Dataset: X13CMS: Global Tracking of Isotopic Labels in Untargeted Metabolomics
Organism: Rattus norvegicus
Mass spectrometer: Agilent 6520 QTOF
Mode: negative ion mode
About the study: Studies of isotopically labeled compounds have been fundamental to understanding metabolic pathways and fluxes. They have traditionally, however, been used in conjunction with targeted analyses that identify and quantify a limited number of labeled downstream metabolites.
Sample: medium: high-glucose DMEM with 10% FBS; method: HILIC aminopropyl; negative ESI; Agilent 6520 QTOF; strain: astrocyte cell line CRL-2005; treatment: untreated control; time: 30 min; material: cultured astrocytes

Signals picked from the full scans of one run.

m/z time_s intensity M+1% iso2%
358.131 727 2.4e3 - -
489.175 727 2.3e3 - -
692.291 727 2.1e3 - -
618.268 728 6.4e3 - -
321.086 728 2.1e3 - -
415.151 729 7.6e3 - -
323.099 729 2.3e3 - -
460.154 731 4.5e3 - -
509.181 732 7.2e3 28 -
545.232 732 2.4e3 - -
118.065 733 3.6e3 - -
302.092 733 2.4e3 - -
533.187 734 2.2e3 - -
226.063 735 2.9e3 - -
289.103 735 2.4e3 - -
366.117 735 2.2e3 - -
188.033 736 3.0e3 - -
201.102 736 2.8e3 - -
300.079 736 2.2e3 - -
280.083 737 5.5e3 - -
343.137 737 3.0e3 - -
167.066 737 2.8e3 - -
246.068 737 2.7e3 - -
376.150 740 3.1e3 - -
771.317 740 2.7e3 - -
166.069 741 2.7e3 - -
662.232 742 2.3e3 - -
215.137 742 2.3e3 - -
257.040 743 2.2e3 - -
519.178 744 2.9e3 - -
319.078 749 2.9e3 - -
346.135 749 2.1e3 - -
178.070 751 3.0e3 - -
438.179 751 2.4e3 - -
373.121 752 2.2e3 - -
302.150 752 2.1e3 - -
105.038 754 9.0e3 - -
118.047 754 2.8e3 - -
366.119 757 2.5e3 - -
454.144 758 3.9e3 - -
